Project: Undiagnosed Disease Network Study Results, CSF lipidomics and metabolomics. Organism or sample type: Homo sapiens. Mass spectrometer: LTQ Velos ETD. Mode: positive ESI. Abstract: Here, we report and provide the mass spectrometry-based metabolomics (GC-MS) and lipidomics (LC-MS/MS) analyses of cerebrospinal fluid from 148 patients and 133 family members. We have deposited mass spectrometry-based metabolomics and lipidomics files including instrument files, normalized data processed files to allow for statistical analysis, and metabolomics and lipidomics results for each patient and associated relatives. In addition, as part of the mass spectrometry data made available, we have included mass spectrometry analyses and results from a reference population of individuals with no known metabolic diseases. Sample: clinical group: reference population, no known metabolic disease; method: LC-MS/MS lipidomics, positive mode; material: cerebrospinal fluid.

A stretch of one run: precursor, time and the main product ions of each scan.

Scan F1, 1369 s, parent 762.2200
pic 281.029 / 56
pic 282.028 / 59
pic 283.056 / 100
pic 284.112 / 21
pic 285.097 / 18
pic 301.107 / 18
pic 343.063 / 20
pic 429.089 / 17
pic 430.214 / 22
pic 431.089 / 62
pic 432.105 / 36
pic 433.135 / 36
pic 503.167 / 18
pic 504.148 / 41
pic 505.107 / 89
pic 506.090 / 73
pic 507.105 / 92
pic 638.664 / 30

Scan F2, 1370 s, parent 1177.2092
pic 908.254 / 4
pic 954.049 / 8
pic 967.336 / 3
pic 968.133 / 10
pic 1041.171 / 6
pic 1042.211 / 21
pic 1056.049 / 11
pic 1071.055 / 6
pic 1072.283 / 18
pic 1130.143 / 53
pic 1143.569 / 18
pic 1144.294 / 36
pic 1146.145 / 32
pic 1162.026 / 100
pic 1162.905 / 3

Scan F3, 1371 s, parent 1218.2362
pic 575.197 / 3
pic 593.244 / 100
pic 593.864 / 3
pic 649.467 / 3

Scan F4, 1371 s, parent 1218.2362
pic 861.290 / 17
pic 892.154 / 30
pic 958.362 / 16
pic 982.047 / 16
pic 1019.011 / 18
pic 1022.677 / 26
pic 1056.044 / 37
pic 1103.139 / 25
pic 1105.778 / 18
pic 1115.950 / 23
pic 1130.109 / 100
pic 1147.601 / 17
pic 1159.685 / 36
pic 1160.721 / 23
pic 1176.787 / 20
pic 1185.190 / 22
pic 1188.825 / 21
pic 1200.886 / 36

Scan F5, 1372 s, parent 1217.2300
pic 573.242 / 43
pic 935.348 / 41
pic 967.096 / 47
pic 1039.211 / 38
pic 1041.219 / 96
pic 1055.083 / 59
pic 1095.871 / 41
pic 1113.045 / 40
pic 1128.572 / 56
pic 1129.260 / 68
pic 1131.798 / 100
pic 1157.246 / 95
pic 1160.058 / 37
pic 1172.863 / 53
pic 1179.857 / 37
pic 1183.370 / 72
pic 1198.726 / 76
pic 1199.770 / 49

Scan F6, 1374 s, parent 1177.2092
pic 509.489 / 13
pic 646.702 / 3
pic 831.093 / 4
pic 874.612 / 5
pic 907.125 / 6
pic 967.169 / 9
pic 988.016 / 4
pic 1040.213 / 6
pic 1041.224 / 32
pic 1055.283 / 9
pic 1070.866 / 22
pic 1128.168 / 14
pic 1129.269 / 63
pic 1142.627 / 16
pic 1143.380 / 46
pic 1145.341 / 19
pic 1160.049 / 21
pic 1161.287 / 100

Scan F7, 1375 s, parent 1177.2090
pic 509.173 / 40
pic 839.849 / 10
pic 952.084 / 11
pic 1034.784 / 10
pic 1040.212 / 36
pic 1054.261 / 40
pic 1070.253 / 10
pic 1072.272 / 11
pic 1092.718 / 9
pic 1116.867 / 14
pic 1128.054 / 89
pic 1128.656 / 21
pic 1142.339 / 54
pic 1143.119 / 10
pic 1144.212 / 38
pic 1159.221 / 27
pic 1160.158 / 100
pic 1160.760 / 11

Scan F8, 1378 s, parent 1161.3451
pic 281.102 / 18
pic 341.110 / 14
pic 355.169 / 23
pic 356.005 / 21
pic 357.185 / 17
pic 372.394 / 16
pic 416.123 / 13
pic 429.066 / 31
pic 430.238 / 34
pic 503.080 / 35
pic 505.117 / 13
pic 519.251 / 13
pic 614.618 / 12
pic 1112.534 / 49
pic 1113.360 / 100
pic 1126.850 / 45
pic 1127.497 / 25
pic 1143.714 / 14

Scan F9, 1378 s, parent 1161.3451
pic 281.135 / 31
pic 341.045 / 14
pic 355.162 / 50
pic 356.135 / 16
pic 429.104 / 61
pic 430.144 / 23
pic 503.209 / 46
pic 504.152 / 14
pic 900.559 / 11
pic 1069.599 / 12
pic 1073.041 / 27
pic 1103.750 / 19
pic 1110.783 / 17
pic 1111.509 / 19
pic 1112.354 / 100
pic 1123.953 / 10
pic 1126.429 / 39
pic 1156.040 / 10

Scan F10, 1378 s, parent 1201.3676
pic 378.004 / 26
pic 429.305 / 20
pic 791.683 / 25
pic 839.641 / 22
pic 840.844 / 20
pic 902.517 / 34
pic 922.804 / 32
pic 1025.627 / 97
pic 1114.256 / 100
pic 1116.934 / 83
pic 1117.785 / 28
pic 1141.486 / 38
pic 1144.519 / 31
pic 1149.942 / 28
pic 1153.284 / 25
pic 1164.480 / 46
pic 1184.669 / 99
pic 1187.622 / 24

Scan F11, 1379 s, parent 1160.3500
pic 266.855 / 6
pic 281.291 / 8
pic 324.957 / 10
pic 341.062 / 13
pic 355.124 / 37
pic 371.184 / 7
pic 429.154 / 60
pic 431.437 / 6
pic 503.216 / 45
pic 519.111 / 5
pic 799.065 / 5
pic 856.132 / 7
pic 876.393 / 7
pic 1075.900 / 9
pic 1110.304 / 25
pic 1111.226 / 100
pic 1125.495 / 52
pic 1126.609 / 9

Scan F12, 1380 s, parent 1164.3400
pic 268.967 / 20
pic 311.228 / 14
pic 356.265 / 11
pic 358.097 / 21
pic 371.218 / 20
pic 430.188 / 26
pic 431.197 / 23
pic 447.112 / 11
pic 537.591 / 16
pic 872.543 / 13
pic 1024.552 / 17
pic 1089.798 / 36
pic 1106.753 / 11
pic 1115.016 / 100
pic 1115.738 / 20
pic 1121.559 / 18
pic 1128.684 / 28
pic 1129.339 / 36

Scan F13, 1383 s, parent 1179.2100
pic 472.094 / 16
pic 510.281 / 22
pic 531.044 / 14
pic 548.442 / 15
pic 978.704 / 26
pic 1030.804 / 26
pic 1041.119 / 21
pic 1042.101 / 36
pic 1055.505 / 22
pic 1056.191 / 23
pic 1072.117 / 33
pic 1094.767 / 16
pic 1119.869 / 36
pic 1130.223 / 68
pic 1138.796 / 14
pic 1144.081 / 100
pic 1160.822 / 53
pic 1161.967 / 79

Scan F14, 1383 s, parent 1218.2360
pic 513.232 / 26
pic 574.347 / 40
pic 593.237 / 100
pic 628.576 / 20
pic 776.575 / 34
pic 835.814 / 34
pic 867.476 / 52
pic 890.721 / 45
pic 917.690 / 36
pic 1057.099 / 25
pic 1106.854 / 22
pic 1114.575 / 28
pic 1115.354 / 37
pic 1131.019 / 69
pic 1134.856 / 30
pic 1159.583 / 56
pic 1160.436 / 19
pic 1171.447 / 34

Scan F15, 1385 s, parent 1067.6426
pic 787.332 / 19
pic 843.393 / 86
pic 899.456 / 100
pic 955.518 / 98
pic 1011.582 / 17

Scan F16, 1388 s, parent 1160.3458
pic 281.175 / 26
pic 355.009 / 31
pic 429.128 / 61
pic 430.144 / 72
pic 750.622 / 23
pic 751.715 / 29
pic 781.448 / 23
pic 809.603 / 27
pic 812.692 / 49
pic 839.010 / 52
pic 840.599 / 23
pic 1024.101 / 35
pic 1073.176 / 100
pic 1076.632 / 63
pic 1102.694 / 21
pic 1112.200 / 92
pic 1130.818 / 35
pic 1143.294 / 37

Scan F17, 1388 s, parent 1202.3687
pic 573.966 / 26
pic 809.833 / 28
pic 810.641 / 26
pic 835.823 / 52
pic 911.879 / 23
pic 947.547 / 40
pic 980.242 / 25
pic 1026.883 / 27
pic 1041.102 / 45
pic 1047.140 / 22
pic 1114.328 / 31
pic 1115.026 / 100
pic 1145.924 / 88
pic 1150.989 / 25
pic 1184.759 / 30
pic 1185.727 / 78
pic 1186.737 / 28
pic 1200.224 / 22

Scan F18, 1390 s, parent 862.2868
pic 207.055 / 7
pic 237.067 / 100
pic 311.079 / 14
pic 355.070 / 8
pic 371.090 / 11
pic 385.116 / 6
pic 429.080 / 5
pic 445.090 / 7
pic 459.216 / 6
pic 533.201 / 5
pic 607.209 / 6
pic 681.261 / 4
pic 802.671 / 6

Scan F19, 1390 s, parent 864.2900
pic 223.064 / 3
pic 237.079 / 100
pic 238.080 / 25
pic 239.076 / 23
pic 311.098 / 4

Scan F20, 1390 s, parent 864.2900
pic 207.039 / 8
pic 237.043 / 100
pic 238.069 / 30
pic 239.037 / 32
pic 311.083 / 14
pic 312.053 / 5
pic 313.082 / 5
pic 355.048 / 6
pic 371.012 / 12
pic 372.040 / 5
pic 373.064 / 7
pic 385.048 / 5
pic 445.131 / 4
pic 447.145 / 6
pic 461.166 / 6
pic 535.169 / 5
pic 609.196 / 5
pic 683.207 / 5

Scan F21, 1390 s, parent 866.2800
pic 184.073 / 7
pic 223.065 / 3
pic 237.079 / 100
pic 238.080 / 47
pic 239.076 / 57
pic 240.077 / 13
pic 241.072 / 4
pic 311.098 / 4
pic 312.098 / 3
pic 313.094 / 5

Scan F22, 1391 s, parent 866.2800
pic 207.150 / 10
pic 237.077 / 100
pic 238.075 / 47
pic 239.054 / 72
pic 240.047 / 12
pic 241.182 / 6
pic 311.206 / 11
pic 312.106 / 7
pic 313.106 / 9
pic 357.067 / 9
pic 358.157 / 5
pic 371.181 / 6
pic 373.059 / 9
pic 387.128 / 5
pic 447.179 / 5
pic 461.152 / 8
pic 611.176 / 5
pic 810.730 / 6

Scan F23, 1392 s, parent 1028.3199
pic 163.060 / 4
pic 207.069 / 4
pic 223.064 / 6
pic 237.079 / 100
pic 238.080 / 23
pic 239.076 / 15
pic 311.098 / 6

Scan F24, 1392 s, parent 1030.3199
pic 163.060 / 5
pic 207.069 / 4
pic 223.064 / 7
pic 237.079 / 100
pic 238.080 / 41
pic 239.076 / 40
pic 240.077 / 7
pic 311.098 / 5
pic 312.099 / 3

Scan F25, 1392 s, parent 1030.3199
pic 237.058 / 8
pic 238.081 / 4
pic 239.044 / 4
pic 980.215 / 100
pic 981.212 / 80

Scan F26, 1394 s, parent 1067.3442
pic 955.532 / 4
pic 1007.146 / 11
pic 1011.760 / 100
pic 1049.048 / 6
pic 1049.963 / 4

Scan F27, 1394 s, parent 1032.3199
pic 163.060 / 6
pic 207.068 / 5
pic 209.066 / 3
pic 223.064 / 7
pic 224.064 / 3
pic 225.060 / 4
pic 237.079 / 100
pic 238.080 / 52
pic 239.076 / 75
pic 240.077 / 22
pic 241.072 / 9
pic 311.097 / 4
pic 313.095 / 5

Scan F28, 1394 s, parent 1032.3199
pic 237.095 / 4
pic 239.085 / 3
pic 980.811 / 5
pic 982.292 / 100
pic 983.307 / 54

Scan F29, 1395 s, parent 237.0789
pic 104.105 / 75
pic 135.081 / 5
pic 149.063 / 10
pic 158.860 / 4
pic 160.186 / 6
pic 171.165 / 7
pic 175.048 / 6
pic 176.201 / 5
pic 179.074 / 13
pic 189.175 / 11
pic 191.165 / 6
pic 195.120 / 14
pic 205.083 / 6
pic 209.186 / 14
pic 219.260 / 100
pic 223.200 / 12

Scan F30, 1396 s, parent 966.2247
pic 147.066 / 29
pic 149.045 / 75
pic 207.032 / 9
pic 221.084 / 72
pic 225.043 / 24
pic 239.095 / 17
pic 281.051 / 25
pic 299.061 / 12
pic 311.294 / 18
pic 312.297 / 13
pic 341.018 / 13
pic 355.070 / 9
pic 400.985 / 17
pic 460.951 / 32
pic 475.002 / 9
pic 534.970 / 48
pic 594.937 / 65
pic 668.955 / 100

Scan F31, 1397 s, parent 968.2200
pic 147.066 / 33
pic 149.045 / 93
pic 221.084 / 80
pic 222.084 / 16
pic 225.042 / 24
pic 239.094 / 21
pic 281.049 / 27
pic 460.951 / 17
pic 462.950 / 20
pic 534.971 / 24
pic 535.968 / 16
pic 536.967 / 27
pic 594.938 / 17
pic 595.934 / 19
pic 596.935 / 46
pic 668.953 / 24
pic 669.954 / 25
pic 670.955 / 100

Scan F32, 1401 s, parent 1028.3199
pic 163.060 / 5
pic 207.068 / 5
pic 223.064 / 7
pic 237.079 / 100
pic 238.080 / 25
pic 239.076 / 15
pic 311.097 / 6

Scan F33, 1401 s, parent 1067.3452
pic 956.722 / 4
pic 957.779 / 13
pic 1012.867 / 20
pic 1013.714 / 100

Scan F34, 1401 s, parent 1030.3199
pic 223.064 / 6
pic 237.079 / 100
pic 238.080 / 37
pic 239.076 / 38
pic 240.078 / 7
pic 311.098 / 4
pic 312.098 / 4

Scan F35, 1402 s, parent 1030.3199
pic 237.117 / 4
pic 238.158 / 3
pic 980.348 / 22
pic 981.258 / 100

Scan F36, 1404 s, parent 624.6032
pic 299.270 / 10
pic 325.200 / 12
pic 340.331 / 12
pic 384.251 / 20
pic 503.427 / 11
pic 543.280 / 15
pic 561.878 / 18
pic 564.271 / 13
pic 565.174 / 19
pic 566.381 / 39
pic 567.277 / 22
pic 568.507 / 11
pic 596.496 / 38
pic 606.637 / 69
pic 607.303 / 100
pic 607.906 / 17
pic 610.782 / 16
pic 615.992 / 38

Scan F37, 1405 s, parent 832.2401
pic 147.066 / 11
pic 149.045 / 28
pic 207.033 / 7
pic 221.085 / 48
pic 225.043 / 16
pic 239.095 / 12
pic 266.999 / 11
pic 281.052 / 49
pic 285.010 / 18
pic 299.062 / 30
pic 326.966 / 6
pic 341.018 / 28
pic 344.977 / 7
pic 355.070 / 100
pic 359.029 / 16
pic 400.985 / 12
pic 415.037 / 26
pic 429.089 / 7

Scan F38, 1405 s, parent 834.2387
pic 147.066 / 16
pic 149.045 / 50
pic 221.084 / 72
pic 222.085 / 18
pic 225.043 / 21
pic 281.051 / 62
pic 282.051 / 21
pic 283.048 / 25
pic 285.010 / 24
pic 299.061 / 36
pic 341.018 / 25
pic 343.016 / 20
pic 355.070 / 100
pic 356.070 / 50
pic 357.068 / 63
pic 359.028 / 18
pic 415.037 / 19
pic 417.035 / 21

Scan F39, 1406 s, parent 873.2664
pic 496.212 / 33
pic 567.280 / 57
pic 632.769 / 21
pic 655.754 / 32
pic 687.645 / 25
pic 691.050 / 29
pic 711.162 / 30
pic 796.808 / 30
pic 800.423 / 25
pic 812.582 / 23
pic 813.812 / 60
pic 814.905 / 25
pic 826.695 / 44
pic 829.724 / 38
pic 837.570 / 37
pic 838.519 / 100
pic 855.688 / 86
pic 856.724 / 47

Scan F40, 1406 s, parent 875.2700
pic 237.195 / 52
pic 423.318 / 58
pic 554.761 / 39
pic 674.534 / 25
pic 684.578 / 24
pic 687.440 / 26
pic 692.914 / 37
pic 702.661 / 33
pic 745.730 / 39
pic 793.169 / 34
pic 799.131 / 67
pic 814.856 / 100
pic 821.615 / 82
pic 822.944 / 59
pic 838.669 / 26
pic 840.120 / 59
pic 844.728 / 36
pic 856.974 / 49

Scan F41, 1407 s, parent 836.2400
pic 149.045 / 44
pic 221.084 / 55
pic 222.085 / 24
pic 223.080 / 35
pic 225.043 / 17
pic 281.051 / 43
pic 282.052 / 23
pic 283.048 / 43
pic 299.061 / 24
pic 300.063 / 18
pic 301.059 / 26
pic 343.016 / 30
pic 355.069 / 60
pic 356.071 / 55
pic 357.068 / 100
pic 358.068 / 32
pic 359.065 / 27
pic 417.035 / 26

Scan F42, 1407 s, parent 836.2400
pic 266.961 / 9
pic 268.970 / 8
pic 281.033 / 12
pic 282.009 / 11
pic 283.031 / 18
pic 284.012 / 7
pic 285.009 / 7
pic 355.096 / 58
pic 356.059 / 51
pic 357.038 / 100
pic 358.037 / 39
pic 359.024 / 31
pic 431.074 / 16
pic 433.069 / 8
pic 505.078 / 15
pic 506.115 / 12
pic 507.079 / 12
pic 819.093 / 12

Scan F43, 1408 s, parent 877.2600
pic 352.882 / 27
pic 396.391 / 19
pic 401.046 / 32
pic 461.175 / 22
pic 535.024 / 22
pic 640.777 / 19
pic 718.775 / 26
pic 789.207 / 100
pic 810.446 / 20
pic 817.681 / 90
pic 841.018 / 69
pic 841.644 / 32
pic 842.615 / 24
pic 850.858 / 18
pic 852.616 / 25
pic 858.804 / 40
pic 859.602 / 24
pic 860.683 / 28

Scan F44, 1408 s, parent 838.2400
pic 149.045 / 56
pic 151.042 / 34
pic 221.084 / 53
pic 222.085 / 33
pic 223.081 / 58
pic 282.052 / 33
pic 283.049 / 56
pic 284.048 / 31
pic 287.007 / 29
pic 301.059 / 32
pic 343.015 / 30
pic 355.070 / 40
pic 356.071 / 50
pic 357.068 / 100
pic 358.068 / 84
pic 359.065 / 70
pic 654.616 / 90
pic 778.608 / 37

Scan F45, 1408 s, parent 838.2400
pic 269.059 / 10
pic 281.020 / 12
pic 282.011 / 13
pic 283.086 / 21
pic 284.034 / 12
pic 355.140 / 23
pic 356.036 / 36
pic 357.056 / 100
pic 358.056 / 63
pic 359.025 / 74
pic 360.048 / 26
pic 361.100 / 12
pic 432.020 / 12
pic 433.071 / 12
pic 507.086 / 17
pic 778.617 / 87
pic 779.612 / 42
pic 821.201 / 17

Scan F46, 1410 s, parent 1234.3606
pic 281.125 / 13
pic 282.111 / 10
pic 340.998 / 9
pic 355.076 / 27
pic 356.141 / 12
pic 429.247 / 34
pic 430.176 / 27
pic 446.214 / 9
pic 503.239 / 28
pic 504.215 / 19
pic 577.226 / 6
pic 578.252 / 7
pic 652.299 / 7
pic 1181.490 / 6
pic 1184.522 / 17
pic 1185.732 / 30
pic 1186.457 / 100
pic 1200.279 / 26

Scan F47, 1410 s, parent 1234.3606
pic 281.029 / 5
pic 325.059 / 5
pic 341.057 / 10
pic 355.185 / 22
pic 369.205 / 4
pic 429.149 / 62
pic 445.329 / 10
pic 503.113 / 30
pic 723.865 / 5
pic 725.450 / 4
pic 1039.218 / 4
pic 1089.744 / 7
pic 1130.354 / 4
pic 1184.023 / 17
pic 1185.226 / 100
pic 1199.428 / 17
pic 1204.948 / 4
pic 1218.261 / 4

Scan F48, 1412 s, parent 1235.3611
pic 342.048 / 15
pic 355.049 / 13
pic 356.064 / 16
pic 357.113 / 21
pic 429.047 / 20
pic 429.974 / 14
pic 431.181 / 11
pic 502.965 / 13
pic 504.174 / 29
pic 505.151 / 9
pic 578.377 / 16
pic 1172.362 / 12
pic 1186.857 / 12
pic 1187.663 / 31
pic 1188.359 / 100
pic 1201.534 / 16
pic 1202.282 / 22
pic 1220.967 / 11

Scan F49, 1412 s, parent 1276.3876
pic 717.638 / 18
pic 893.078 / 16
pic 902.761 / 10
pic 908.787 / 16
pic 953.064 / 13
pic 1011.379 / 43
pic 1041.448 / 25
pic 1147.635 / 39
pic 1160.564 / 10
pic 1188.702 / 95
pic 1189.406 / 100
pic 1214.563 / 41
pic 1216.909 / 30
pic 1241.902 / 84
pic 1259.829 / 95
pic 1260.466 / 18

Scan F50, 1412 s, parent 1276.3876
pic 340.936 / 17
pic 647.432 / 26
pic 815.732 / 21
pic 937.782 / 17
pic 1026.194 / 27
pic 1032.955 / 16
pic 1090.583 / 17
pic 1114.147 / 33
pic 1157.791 / 12
pic 1187.526 / 19
pic 1188.250 / 100
pic 1191.950 / 21
pic 1223.208 / 23
pic 1223.886 / 28
pic 1238.894 / 12
pic 1241.465 / 20
pic 1252.305 / 13
pic 1258.946 / 66

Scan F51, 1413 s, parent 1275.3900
pic 905.215 / 16
pic 1098.800 / 50
pic 1099.414 / 16
pic 1113.213 / 56
pic 1134.197 / 26
pic 1186.582 / 25
pic 1187.290 / 100
pic 1190.378 / 17
pic 1214.535 / 17
pic 1222.068 / 21
pic 1227.088 / 26
pic 1230.999 / 19
pic 1237.956 / 17
pic 1239.412 / 23
pic 1240.495 / 24
pic 1256.676 / 44
pic 1257.657 / 67
pic 1258.317 / 59

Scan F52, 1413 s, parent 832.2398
pic 147.066 / 12
pic 149.045 / 28
pic 207.032 / 7
pic 221.084 / 51
pic 225.043 / 15
pic 239.095 / 13
pic 266.999 / 12
pic 281.051 / 49
pic 285.010 / 18
pic 299.061 / 29
pic 326.965 / 5
pic 341.018 / 29
pic 344.975 / 6
pic 355.070 / 100
pic 359.028 / 17
pic 400.984 / 13
pic 415.036 / 23
pic 429.089 / 5

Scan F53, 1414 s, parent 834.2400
pic 147.066 / 20
pic 149.045 / 53
pic 184.073 / 21
pic 221.084 / 79
pic 225.043 / 23
pic 281.051 / 71
pic 282.051 / 19
pic 283.048 / 25
pic 285.010 / 21
pic 299.061 / 36
pic 341.018 / 34
pic 343.016 / 21
pic 355.070 / 100
pic 356.070 / 54
pic 357.067 / 80
pic 359.029 / 22
pic 415.037 / 19
pic 417.033 / 24

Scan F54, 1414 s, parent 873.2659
pic 201.012 / 15
pic 359.441 / 29
pic 538.667 / 23
pic 601.364 / 17
pic 616.870 / 40
pic 635.085 / 54
pic 679.213 / 14
pic 693.511 / 23
pic 710.805 / 15
pic 749.025 / 16
pic 796.711 / 100
pic 797.747 / 14
pic 813.883 / 36
pic 815.331 / 25
pic 835.938 / 18
pic 841.829 / 32
pic 855.629 / 83
pic 856.780 / 22

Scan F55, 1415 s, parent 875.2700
pic 523.462 / 15
pic 527.202 / 8
pic 540.550 / 8
pic 553.542 / 11
pic 571.221 / 10
pic 601.601 / 19
pic 701.711 / 16
pic 727.523 / 16
pic 806.812 / 21
pic 815.697 / 50
pic 816.835 / 100
pic 817.745 / 21
pic 838.567 / 12
pic 839.892 / 26
pic 840.730 / 43
pic 856.852 / 91
pic 857.482 / 10
pic 862.869 / 17

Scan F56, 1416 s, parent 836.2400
pic 149.045 / 57
pic 184.073 / 29
pic 221.084 / 58
pic 222.085 / 21
pic 223.081 / 36
pic 225.043 / 21
pic 239.094 / 20
pic 281.051 / 37
pic 282.052 / 22
pic 283.049 / 44
pic 299.061 / 25
pic 301.060 / 21
pic 343.015 / 25
pic 355.069 / 51
pic 356.070 / 44
pic 357.068 / 100
pic 358.068 / 35
pic 359.062 / 26

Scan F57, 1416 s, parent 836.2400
pic 281.054 / 11
pic 282.103 / 10
pic 283.082 / 19
pic 284.014 / 6
pic 355.042 / 42
pic 356.020 / 48
pic 357.026 / 100
pic 358.037 / 36
pic 359.035 / 28
pic 430.138 / 7
pic 431.037 / 11
pic 504.207 / 7
pic 505.189 / 16
pic 506.169 / 11
pic 507.155 / 9
pic 776.650 / 18
pic 777.686 / 10
pic 818.994 / 21

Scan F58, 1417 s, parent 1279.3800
pic 717.705 / 21
pic 826.203 / 18
pic 913.613 / 20
pic 926.944 / 19
pic 1026.721 / 25
pic 1102.035 / 28
pic 1102.922 / 46
pic 1119.687 / 24
pic 1143.719 / 23
pic 1175.301 / 22
pic 1189.061 / 24
pic 1191.007 / 40
pic 1220.899 / 20
pic 1235.953 / 25
pic 1243.836 / 27
pic 1260.093 / 23
pic 1261.300 / 100
pic 1262.044 / 31

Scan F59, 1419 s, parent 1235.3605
pic 340.967 / 30
pic 357.192 / 26
pic 429.041 / 26
pic 430.476 / 22
pic 951.888 / 22
pic 952.801 / 32
pic 1098.269 / 53
pic 1113.183 / 48
pic 1118.066 / 27
pic 1125.735 / 21
pic 1147.982 / 27
pic 1150.895 / 24
pic 1175.836 / 26
pic 1183.289 / 28
pic 1186.118 / 29
pic 1187.316 / 100
pic 1201.331 / 66
pic 1219.916 / 47

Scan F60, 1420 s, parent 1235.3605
pic 355.180 / 57
pic 429.131 / 64
pic 503.162 / 40
pic 704.600 / 21
pic 923.979 / 43
pic 1097.176 / 100
pic 1102.830 / 45
pic 1115.291 / 31
pic 1119.010 / 25
pic 1131.226 / 37
pic 1150.059 / 34
pic 1185.341 / 38
pic 1186.163 / 28
pic 1189.627 / 29
pic 1192.020 / 28
pic 1199.468 / 60
pic 1200.528 / 64
pic 1219.024 / 31

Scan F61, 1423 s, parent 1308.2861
pic 619.207 / 22
pic 984.605 / 18
pic 999.059 / 23
pic 1031.482 / 22
pic 1112.615 / 28
pic 1117.020 / 33
pic 1146.860 / 19
pic 1173.128 / 17
pic 1196.098 / 19
pic 1205.099 / 19
pic 1219.050 / 17
pic 1220.934 / 100
pic 1221.589 / 21
pic 1228.809 / 26
pic 1270.805 / 18
pic 1273.345 / 22
pic 1276.975 / 21
pic 1291.161 / 44

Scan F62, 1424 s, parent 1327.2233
pic 589.446 / 20
pic 902.565 / 13
pic 1115.359 / 12
pic 1189.119 / 14
pic 1191.221 / 16
pic 1207.162 / 12
pic 1221.214 / 32
pic 1269.524 / 18
pic 1277.203 / 36
pic 1279.013 / 72
pic 1282.813 / 12
pic 1291.839 / 13
pic 1293.275 / 50
pic 1295.153 / 100
pic 1296.312 / 18
pic 1310.071 / 11
pic 1311.089 / 25
pic 1320.650 / 14

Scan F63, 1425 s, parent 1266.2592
pic 983.690 / 10
pic 1053.147 / 10
pic 1124.667 / 10
pic 1128.264 / 12
pic 1144.024 / 17
pic 1160.184 / 23
pic 1165.051 / 9
pic 1179.207 / 27
pic 1182.702 / 14
pic 1203.890 / 12
pic 1205.967 / 12
pic 1209.649 / 11
pic 1216.164 / 100
pic 1217.987 / 15
pic 1231.491 / 19
pic 1232.291 / 56
pic 1233.096 / 13
pic 1250.161 / 11

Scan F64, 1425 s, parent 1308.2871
pic 670.227 / 16
pic 951.029 / 13
pic 1043.780 / 27
pic 1086.292 / 28
pic 1100.308 / 16
pic 1115.841 / 24
pic 1134.966 / 14
pic 1145.939 / 25
pic 1192.118 / 17
pic 1220.018 / 100
pic 1222.853 / 23
pic 1224.091 / 17
pic 1249.119 / 22
pic 1250.260 / 21
pic 1254.927 / 15
pic 1275.300 / 13
pic 1290.045 / 13
pic 1290.725 / 16

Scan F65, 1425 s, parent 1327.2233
pic 1100.371 / 7
pic 1115.021 / 5
pic 1188.090 / 5
pic 1189.511 / 14
pic 1190.146 / 33
pic 1203.997 / 10
pic 1206.137 / 7
pic 1219.869 / 31
pic 1267.896 / 8
pic 1269.018 / 15
pic 1275.513 / 6
pic 1276.479 / 7
pic 1278.107 / 100
pic 1292.031 / 12
pic 1293.983 / 60
pic 1294.707 / 11
pic 1308.906 / 9
pic 1310.072 / 24

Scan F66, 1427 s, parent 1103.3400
pic 98.081 / 4
pic 137.116 / 6
pic 155.884 / 6
pic 169.077 / 5
pic 223.065 / 12
pic 237.079 / 100
pic 238.079 / 33
pic 239.076 / 18
pic 287.750 / 7
pic 357.184 / 5
pic 425.712 / 6
pic 450.150 / 6
pic 486.524 / 8
pic 521.379 / 6
pic 576.431 / 6
pic 797.533 / 7
pic 1074.674 / 6

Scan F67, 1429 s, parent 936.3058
pic 207.091 / 6
pic 237.043 / 100
pic 238.052 / 35
pic 311.135 / 15
pic 312.086 / 6
pic 355.078 / 9
pic 356.119 / 5
pic 371.098 / 9
pic 372.087 / 6
pic 385.091 / 5
pic 429.097 / 5
pic 445.044 / 6
pic 446.255 / 5
pic 459.162 / 5
pic 460.113 / 4
pic 607.129 / 4
pic 608.284 / 5
pic 682.263 / 4

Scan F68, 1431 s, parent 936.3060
pic 207.027 / 6
pic 237.071 / 100
pic 281.099 / 5
pic 311.111 / 15
pic 341.020 / 4
pic 355.057 / 10
pic 371.090 / 10
pic 385.095 / 6
pic 429.093 / 4
pic 445.124 / 7
pic 459.149 / 5
pic 533.101 / 6
pic 607.186 / 8
pic 681.200 / 4
pic 755.277 / 3

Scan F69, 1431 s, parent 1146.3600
pic 525.431 / 20
pic 593.465 / 10
pic 805.582 / 10
pic 965.973 / 6
pic 984.584 / 8
pic 1056.892 / 37
pic 1057.921 / 44
pic 1058.971 / 5
pic 1061.836 / 13
pic 1085.935 / 52
pic 1087.839 / 11
pic 1097.699 / 100
pic 1102.979 / 18
pic 1110.435 / 49
pic 1128.621 / 18

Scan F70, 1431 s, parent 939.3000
pic 223.064 / 4
pic 237.079 / 100
pic 238.080 / 43
pic 239.076 / 28
pic 240.077 / 6
pic 311.098 / 5

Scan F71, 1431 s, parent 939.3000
pic 207.053 / 6
pic 237.062 / 100
pic 238.149 / 41
pic 239.083 / 36
pic 240.092 / 9
pic 267.133 / 5
pic 311.124 / 8
pic 312.221 / 8
pic 313.184 / 7
pic 355.065 / 6
pic 356.159 / 5
pic 357.159 / 5
pic 371.244 / 7
pic 372.232 / 5
pic 373.097 / 8
pic 610.240 / 6
pic 683.347 / 6
pic 684.312 / 6

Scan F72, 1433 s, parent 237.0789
pic 104.099 / 83
pic 149.151 / 11
pic 171.168 / 12
pic 172.134 / 4
pic 173.189 / 9
pic 177.162 / 23
pic 179.188 / 16
pic 191.128 / 12
pic 195.163 / 7
pic 208.202 / 3
pic 209.151 / 11
pic 219.180 / 100
pic 220.107 / 7
pic 225.026 / 4

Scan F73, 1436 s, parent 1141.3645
pic 1055.246 / 32
pic 1085.822 / 26
pic 1089.728 / 15
pic 1093.871 / 91
pic 1094.990 / 28
pic 1104.088 / 100

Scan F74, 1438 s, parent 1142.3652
pic 314.247 / 30
pic 379.415 / 28
pic 476.404 / 25
pic 709.127 / 23
pic 813.781 / 28
pic 833.639 / 29
pic 841.340 / 28
pic 853.108 / 28
pic 899.430 / 21
pic 945.879 / 58
pic 1053.429 / 28
pic 1058.095 / 38
pic 1084.790 / 59
pic 1094.994 / 46
pic 1102.864 / 100
pic 1106.381 / 62
pic 1123.845 / 22
pic 1124.845 / 58
